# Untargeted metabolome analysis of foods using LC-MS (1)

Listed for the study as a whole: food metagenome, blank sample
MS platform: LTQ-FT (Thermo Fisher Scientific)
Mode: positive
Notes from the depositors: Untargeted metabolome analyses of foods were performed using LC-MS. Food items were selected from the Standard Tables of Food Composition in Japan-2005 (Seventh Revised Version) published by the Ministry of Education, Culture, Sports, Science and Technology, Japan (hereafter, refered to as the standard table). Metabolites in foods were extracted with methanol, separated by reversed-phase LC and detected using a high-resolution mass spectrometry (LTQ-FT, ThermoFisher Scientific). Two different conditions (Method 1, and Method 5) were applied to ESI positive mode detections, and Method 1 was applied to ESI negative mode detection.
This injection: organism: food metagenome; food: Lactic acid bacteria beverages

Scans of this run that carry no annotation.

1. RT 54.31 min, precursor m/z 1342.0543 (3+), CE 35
1232.4591 7
1477.2898 4
1767.0618 7
1804.9574 3
1806.6194 5
1836.8480 22
1881.2444 7
1902.6498 13
1905.2606 18
1907.5563 3
1908.8588 3
1919.5277 4
1920.1512 5
1922.0828 5
1924.2250 11
1926.9298 4
1935.3961 4
1939.2784 9
1944.0753 7
1950.5521 59
1959.4969 73
1965.7592 31
1969.4750 3
1970.4865 5
1975.6171 29
1976.7902 12
1977.6594 3
1980.1940 17
1981.5565 40
1983.0219 12
1984.3375 100
1986.2130 3
1989.0471 19
1991.0057 36
1996.1946 6
1997.5983 9

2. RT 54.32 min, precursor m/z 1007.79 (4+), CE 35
908.4802 29
935.9456 12
957.2800 10
962.7324 14
968.8142 75
969.6766 87
970.7839 16
990.2917 46
1032.7122 21
1057.4202 25
1058.4523 15
1141.3695 9
1184.2601 14
1292.6323 10
1435.6735 13
1484.7255 19
1767.7877 9
1837.3202 61
1888.5413 12
1894.0929 13
1917.1456 25
1922.8762 39
1928.7424 8
1932.4474 28
1934.9825 23
1936.0077 18
1937.0535 15
1938.4906 35
1944.4905 11
1947.9366 90
1965.5168 9
1981.6433 100
1985.0905 27
1986.2395 13
1994.6957 17
1995.4076 12

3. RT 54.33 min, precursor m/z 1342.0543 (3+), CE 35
1475.7855 2
1478.6357 3
1484.2909 7
1485.0599 7
1772.4615 2
1852.1212 3
1898.1936 2
1923.3792 6
1933.4451 5
1935.9454 3
1940.3967 3
1952.7418 2
1954.2268 3
1956.2955 5
1957.7123 100
1958.4811 4
1961.1711 2
1971.2263 10
1975.6210 4
1979.0194 2
1981.5834 29
1985.2789 4
1987.0099 14
1990.8004 11
1992.2240 2
1998.2379 36

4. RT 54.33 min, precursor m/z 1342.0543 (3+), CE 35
1101.7893 3
1257.2683 8
1487.0763 3
1842.7333 3
1859.1921 17
1874.4916 3
1900.6809 41
1902.6759 5
1907.7169 4
1916.3669 10
1920.3625 3
1921.1346 4
1924.9338 3
1928.5470 4
1932.5546 12
1942.6086 20
1944.4039 59
1950.3733 4
1953.0559 10
1954.1066 5
1961.9036 6
1964.1238 100
1966.8386 6
1967.7462 25
1972.1876 16
1975.9762 12
1976.8933 18
1984.0707 21
1988.0865 27
1989.1204 15
1992.4332 4
1993.2042 6
1995.3127 12
1997.0334 41
1997.8186 3
1999.8708 3

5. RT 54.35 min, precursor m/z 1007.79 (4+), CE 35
945.1425 8
968.8644 39
969.6462 40
970.8225 15
990.5220 26
993.4211 8
1032.6683 16
1057.3329 8
1058.4773 8
1385.6442 11
1869.0144 11
1878.7003 11
1910.2177 28
1921.1194 9
1929.7833 8
1930.4994 12
1943.2019 13
1944.6263 11
1952.8308 21
1954.8998 12
1962.7996 19
1963.7601 10
1964.6599 82
1966.2030 47
1967.0637 12
1972.2826 15
1975.7347 17
1977.6458 10
1978.5818 100
1981.1477 79
1982.1093 21
1985.5238 14
1991.9044 57
1994.7023 9
1996.8397 20
1998.1044 16

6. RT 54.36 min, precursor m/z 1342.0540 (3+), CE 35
1315.1885 3
1435.1255 4
1477.8265 3
1483.7631 3
1484.6859 12
1676.4352 3
1800.7826 4
1813.9083 3
1859.1134 4
1881.3287 7
1885.9865 69
1889.7428 11
1891.0632 8
1908.2535 18
1913.8112 3
1917.8080 14
1922.0948 6
1924.3470 4
1930.3962 8
1932.4875 4
1942.0710 38
1949.2201 3
1952.5243 8
1955.2433 16
1956.2115 3
1959.9618 6
1965.8070 6
1968.8053 4
1969.5002 55
1972.7247 5
1974.2098 4
1979.0924 6
1983.8259 2
1997.9584 12
1999.1283 3
1999.8513 100

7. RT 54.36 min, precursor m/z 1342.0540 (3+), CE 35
1161.8590 2
1625.1766 3
1826.0153 2
1849.9728 8
1862.0710 29
1875.4447 2
1904.1106 8
1923.8344 3
1926.1063 8
1930.0841 2
1941.7936 7
1942.9679 6
1947.0763 3
1950.5510 29
1955.7426 5
1958.4386 15
1961.8119 5
1962.6633 100
1969.0016 3
1970.3044 84
1976.1266 3
1976.7697 49
1980.3186 15
1984.2697 5
1986.0736 37
1991.5505 41
1993.2443 16
1994.6008 15
1995.2687 2
1997.0002 2

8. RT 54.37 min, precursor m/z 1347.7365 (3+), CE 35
1695.4515 7
1775.2644 5
1785.1935 6
1839.7996 9
1895.9176 19
1896.7664 9
1911.4309 20
1922.3690 25
1928.0267 14
1928.7029 9
1935.8204 6
1939.7345 4
1946.4835 5
1949.6184 9
1951.4784 8
1952.7985 5
1953.5785 14
1956.0378 12
1957.2322 19
1963.1290 21
1965.7523 7
1968.7821 6
1972.2772 9
1973.4821 13
1976.3287 20
1982.4109 22
1984.3209 7
1987.0211 27
1988.9553 68
1991.0129 12
1994.5446 12
1995.8798 9
1996.4862 10
1997.7863 51
1998.4576 100
1999.5125 10

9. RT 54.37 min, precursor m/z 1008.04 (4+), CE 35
484.4350 7
908.5066 12
968.8785 48
969.9482 67
990.5535 26
1032.3927 8
1033.4723 7
1045.6863 8
1057.3752 14
1058.1631 9
1072.4058 9
1156.5306 9
1484.5649 10
1485.3190 19
1869.5975 6
1872.9911 12
1882.5707 14
1891.9698 7
1906.5530 34
1913.7141 15
1936.9406 10
1939.1090 42
1942.6239 38
1945.9567 19
1949.5320 13
1953.5081 9
1956.4960 7
1958.5861 62
1963.1775 100
1965.1884 7
1966.6476 10
1979.7406 21
1984.0050 8
1991.0460 11
1992.6207 16
1998.9919 8

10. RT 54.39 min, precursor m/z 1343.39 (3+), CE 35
1752.6896 4
1798.8529 4
1811.4402 3
1842.3541 2
1865.9740 3
1885.2712 5
1895.5593 7
1897.0228 7
1924.9913 10
1930.2096 3
1932.9335 5
1941.4998 18
1945.4324 8
1950.1674 6
1956.1129 7
1959.9935 7
1960.9310 4
1961.8456 3
1966.9757 100
1972.5193 6
1974.6129 4
1975.7357 5
1978.8640 5
1984.5676 2
1988.6322 3
1990.9065 23
1993.1464 19
1994.6842 3
1997.6664 2
1999.4622 13

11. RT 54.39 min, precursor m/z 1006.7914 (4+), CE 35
968.8239 7
969.8499 11
970.7222 2
989.8988 2
990.6040 6
1032.9011 4
1057.6288 3
1288.0637 2
1485.4701 2
1900.5280 5
1912.6477 2
1930.5603 4
1932.7509 5
1948.3724 6
1951.1506 2
1957.0714 4
1960.4197 3
1962.0076 3
1976.0699 2
1978.8275 100

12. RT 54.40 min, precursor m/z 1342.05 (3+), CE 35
1426.9078 3
1696.6920 3
1799.1276 4
1838.6301 2
1842.3434 4
1848.7804 2
1851.8341 6
1868.6617 5
1880.2357 6
1881.4631 6
1884.3694 4
1892.4915 3
1899.5403 3
1909.7831 3
1911.7894 3
1915.9724 21
1924.8854 17
1930.0813 13
1934.0714 3
1938.7277 3
1945.8289 2
1947.0646 13
1950.8368 4
1957.0686 6
1961.2577 3
1967.6560 8
1970.4703 10
1976.2869 8
1980.9412 4
1982.6268 2
1986.5500 4
1987.6981 3
1990.5370 100
1994.7019 5
1995.9247 42

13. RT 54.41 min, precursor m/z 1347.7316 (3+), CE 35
1895.0867 3
1899.4193 5
1912.6654 2
1928.0730 100
1930.0358 11
1934.2267 7
1935.9266 5
1936.5944 2
1949.6998 5
1952.7723 4
1954.8616 37
1960.9254 3
1974.2523 4
1979.6285 18
1990.4807 60
1994.5568 17
1997.0812 22

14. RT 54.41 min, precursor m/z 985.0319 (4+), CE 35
885.7325 6
924.8385 17
925.4406 6
947.7335 24
948.4810 7
957.0731 7
960.9756 10
1032.7484 13
1058.5620 5
1833.0817 12
1840.7122 6
1888.7864 42
1898.4642 9
1902.2000 15
1933.7141 6
1936.7249 25
1939.6990 8
1942.2841 100
1945.6002 5
1948.8206 6
1957.0897 12
1958.2574 48
1959.3718 10
1961.4652 5
1965.8893 9
1971.3500 14
1975.3014 15
1976.5558 17
1977.2679 11
1980.4163 32
1982.7008 5
1984.1456 35
1985.7081 54
1991.8715 5
1993.1945 9
1996.3121 5

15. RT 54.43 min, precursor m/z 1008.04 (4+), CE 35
811.3895 3
908.6844 4
936.0479 5
968.8098 21
969.7676 56
974.1185 7
984.5232 5
989.7694 13
990.6820 13
1032.6680 6
1057.7141 8
1184.6384 4
1188.4978 4
1245.4302 3
1287.5117 4
1358.1377 3
1916.9861 6
1919.7208 9
1930.8839 56
1931.6710 100
1940.4406 8
1945.1251 71
1958.8713 67
1962.1868 15
1967.0555 4
1970.0741 69
1973.1311 51
1974.1844 42
1979.7092 6
1983.0958 11
1983.7650 7
1986.3783 81
1987.7258 6
1988.6949 3
1990.5956 8
1996.5803 3

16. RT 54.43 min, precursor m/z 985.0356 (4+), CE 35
741.5278 4
908.3521 4
925.0420 12
927.9585 4
947.7032 14
960.9135 7
969.3160 9
1032.5852 4
1057.5585 4
1230.3315 6
1263.3037 4
1834.5403 4
1849.5699 3
1869.7543 5
1897.9086 7
1914.0144 11
1915.3287 5
1920.6400 14
1922.6619 6
1931.3754 17
1934.2683 8
1955.5704 6
1968.3719 6
1969.6476 9
1972.1180 3
1973.6169 4
1979.8728 7
1986.2639 4
1987.5826 10
1988.5209 77
1990.3860 6
1991.8962 15
1994.9816 100
1996.4431 12
1998.4958 6
1999.5948 39

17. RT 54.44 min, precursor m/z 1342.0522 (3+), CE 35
1829.0505 6
1880.1213 5
1909.7694 8
1914.3954 35
1915.4338 3
1916.7650 4
1920.0917 3
1921.9606 10
1930.4135 19
1945.7081 3
1946.5769 8
1948.9901 4
1950.3699 100
1954.8363 54
1966.4867 6
1969.5896 6
1970.2302 3
1971.1530 6
1972.1755 8
1979.0999 3
1980.0750 23
1986.3956 7
1988.1583 5
1989.4875 12
1990.4467 2
1992.2262 22
1994.1180 4
1994.9933 39
1998.9363 4

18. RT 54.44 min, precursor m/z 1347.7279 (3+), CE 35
1572.3584 2
1761.8651 4
1823.2152 4
1861.4631 4
1866.6316 3
1868.7073 5
1877.1437 3
1880.5741 4
1883.5934 3
1897.5272 15
1900.7664 8
1903.4689 7
1918.2499 8
1925.8732 25
1946.7567 5
1951.6549 3
1962.8234 2
1964.5066 4
1968.8538 13
1970.4943 8
1974.5455 3
1983.3868 3
1985.0509 13
1986.4871 17
1989.1215 3
1990.5861 32
1991.3251 6
1994.4386 2
1995.2375 100
1997.7001 2
1999.1599 6

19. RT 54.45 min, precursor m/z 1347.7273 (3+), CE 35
1241.7244 13
1858.9608 4
1860.4670 5
1899.3190 16
1900.2013 35
1903.2064 6
1904.3219 4
1909.2213 4
1910.2814 5
1919.9523 6
1924.7355 14
1931.4070 4
1932.5406 5
1946.7957 24
1950.0968 8
1955.5745 10
1956.6742 7
1958.4202 80
1959.5056 13
1963.0634 14
1966.0184 18
1968.7833 81
1970.5985 7
1971.2883 15
1971.9623 5
1978.8445 19
1982.0691 11
1983.4103 4
1986.3341 5
1989.6366 5
1991.2382 100
1993.8446 51
1996.1677 56
1997.6576 15
1999.0883 9
1999.8601 23

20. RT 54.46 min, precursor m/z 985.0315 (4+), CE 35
740.5547 5
868.6250 6
924.8177 7
943.1348 4
949.0404 5
956.7202 5
960.8740 15
1057.4084 10
1106.9871 4
1158.5883 5
1762.8319 9
1877.0011 11
1882.1404 4
1894.5756 8
1897.3180 23
1898.8362 14
1924.6263 10
1932.8011 6
1936.9543 8
1938.2034 16
1945.1959 9
1946.2994 8
1957.6483 4
1962.1715 11
1965.0477 11
1965.8380 20
1970.2462 47
1977.3864 100
1982.7362 10
1984.2115 4
1985.7849 5
1987.4480 77
1991.8610 5
1994.5797 17
1996.6542 10
1998.3816 23

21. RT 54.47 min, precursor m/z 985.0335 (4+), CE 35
577.2686 15
723.4404 19
740.3138 21
821.4404 17
926.7550 22
947.8594 33
955.1564 19
956.6990 23
1032.8086 14
1044.9994 11
1057.4592 22
1321.2222 11
1478.5516 22
1755.8854 96
1849.2161 11
1879.8258 13
1882.4104 100
1891.7689 11
1896.5587 11
1903.0499 18
1904.9026 38
1921.4567 11
1925.3547 24
1929.8743 16
1937.3522 32
1940.8505 22
1944.2987 26
1963.0692 16
1971.7013 13
1975.6658 22
1976.4161 53
1977.9792 11
1983.2357 35
1991.8314 54
1993.9187 32
1995.5714 11

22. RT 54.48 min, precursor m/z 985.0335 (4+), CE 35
583.4143 11
908.6957 9
925.1447 35
928.1512 20
947.8955 44
960.9231 39
970.6006 10
1032.5428 25
1043.6571 11
1057.5615 24
1058.4352 13
1131.2661 10
1137.4363 10
1253.0227 7
1263.6349 7
1391.6610 10
1441.0166 8
1616.8901 6
1761.0369 8
1845.1725 23
1848.9542 7
1862.3759 61
1867.4940 7
1917.1449 8
1925.4913 14
1941.9037 36
1945.7228 8
1949.3875 12
1951.6742 75
1952.7517 100
1967.6202 12
1974.4254 31
1975.8029 17
1989.5770 9
1992.4799 15
1993.1707 64

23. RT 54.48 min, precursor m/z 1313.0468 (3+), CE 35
1319.2368 21
1334.9297 4
1820.6232 6
1863.1960 4
1870.3175 5
1885.7216 8
1897.1810 4
1914.6276 17
1917.5159 13
1928.6125 4
1929.5167 13
1932.2625 4
1940.8019 37
1947.3475 10
1953.9628 14
1956.3752 18
1959.6725 13
1960.7970 17
1963.1127 68
1965.0948 100
1971.8513 15
1974.8220 11
1977.8512 15
1980.0487 74
1981.8798 4
1983.1376 6
1984.8455 12
1985.5330 4
1986.3889 30
1991.5436 6
1993.0208 15
1994.3748 9
1995.1780 24
1996.5255 56
1997.5389 7
1998.2150 68

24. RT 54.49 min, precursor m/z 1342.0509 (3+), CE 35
1272.9946 6
1322.0249 5
1391.6373 5
1484.8453 13
1712.8190 7
1764.0299 5
1854.8243 21
1857.6683 29
1891.5758 39
1914.1888 9
1916.3494 9
1917.2190 5
1921.9254 8
1925.9635 9
1929.2401 11
1931.1383 8
1931.7679 5
1942.6536 6
1949.7971 9
1958.5563 7
1963.7751 5
1964.7318 13
1967.8715 6
1971.0287 87
1971.7489 6
1973.9896 28
1975.0875 13
1976.0212 23
1977.2528 11
1979.0939 100
1980.4661 9
1985.3015 34
1986.1926 19
1988.5822 31
1989.8978 7
1992.4608 7

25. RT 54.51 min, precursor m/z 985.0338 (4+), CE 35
620.5646 8
691.5195 8
739.7617 5
887.4293 5
939.9375 8
947.6156 8
956.2913 8
957.6853 6
960.9218 9
966.7214 5
967.8010 7
1050.9808 6
1705.1117 20
1785.5330 11
1826.1047 100
1848.8656 6
1910.9147 9
1920.8517 11
1924.1488 14
1930.2538 6
1939.4260 18
1948.9869 16
1962.9794 18
1967.6593 6
1970.1691 6
1976.5110 9
1977.6271 7
1980.5043 12
1984.5466 6
1987.0436 21
1989.9489 44
1994.2693 23
1995.6925 11
1996.2994 48
1997.5258 6
1999.4415 8

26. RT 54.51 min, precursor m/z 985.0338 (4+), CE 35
620.3193 12
723.3658 14
800.0010 10
908.4880 22
925.0854 100
925.7260 24
928.1522 20
935.7666 10
943.7689 12
947.7833 73
949.4552 14
955.0177 20
956.1152 10
960.8875 54
1027.5413 10
1032.6760 31
1033.6442 11
1057.5486 29
1058.5236 16
1441.3485 13
1848.8938 11
1850.7296 19
1911.5597 17
1920.2762 28
1933.7477 25
1948.3568 44
1955.3450 11
1964.7679 25
1967.6785 23
1972.3824 16
1974.3715 96
1975.4015 18
1980.7648 20
1988.0214 11
1995.0922 10
1998.1598 17

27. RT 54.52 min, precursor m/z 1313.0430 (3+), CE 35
1278.0972 5
1748.8381 5
1800.9333 3
1813.9548 3
1843.1276 3
1872.5416 2
1876.5863 12
1909.7689 4
1925.3837 2
1932.1072 6
1933.0466 9
1935.5966 3
1937.6482 4
1938.7250 6
1943.7899 23
1944.5066 9
1950.9840 18
1955.4669 11
1956.8308 24
1958.3704 8
1966.6840 11
1969.0546 8
1970.6381 4
1972.8455 3
1975.8796 40
1976.7805 8
1977.7179 100
1979.3997 24
1985.2479 18
1989.7719 4
1992.7516 3
1994.2452 11
1995.1344 4
1997.8607 6
1998.6320 11
1999.3723 8

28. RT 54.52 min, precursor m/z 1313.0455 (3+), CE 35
1255.8591 2
1262.8108 3
1333.2480 3
1406.9156 3
1423.1581 6
1794.8602 2
1864.2357 6
1886.2380 3
1913.4337 7
1915.6233 7
1919.3689 7
1925.1141 5
1926.0917 3
1950.9039 4
1953.5035 3
1956.3519 8
1960.7032 4
1963.6829 7
1972.5662 9
1977.7086 100
1982.9457 42
1988.9138 6
1990.0648 17
1991.5920 43
1992.4700 2
1994.6986 11
1997.1843 2
1998.0027 13
1999.2942 3

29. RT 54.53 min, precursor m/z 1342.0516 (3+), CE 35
1058.7656 10
1287.3461 6
1477.4144 6
1484.8113 37
1485.5966 12
1655.8212 10
1857.4335 11
1864.1262 5
1893.7922 7
1899.3470 4
1903.9545 12
1913.8815 12
1925.4662 17
1933.9636 8
1936.0476 5
1938.8796 8
1940.9231 15
1952.3186 96
1958.0541 5
1959.2789 6
1962.2750 59
1964.1438 5
1971.9885 7
1974.4329 28
1978.3412 9
1979.3900 100
1984.0941 5
1985.7786 5
1987.7499 39
1988.9836 49
1990.4216 10
1992.9880 12
1993.8590 6
1994.9059 17
1997.3766 7
1998.9617 12

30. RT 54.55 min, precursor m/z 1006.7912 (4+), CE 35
968.4916 4
973.9346 7
988.7356 6
993.9780 9
1150.9774 4
1483.8995 4
1815.7885 4
1851.4994 4
1857.2792 35
1871.2273 10
1887.8967 4
1906.4415 4
1909.8459 6
1916.7711 4
1920.0856 5
1932.5916 4
1943.9415 28
1947.5741 7
1950.1522 46
1951.5358 4
1956.0026 100
1958.3241 9
1960.3483 6
1963.2799 5
1969.3586 5
1973.0692 5
1976.1018 6
1978.1824 8
1979.8430 4
1982.6903 11
1983.4026 22
1985.6876 5
1990.5563 22
1994.1453 6
1994.7859 27
1998.7560 80
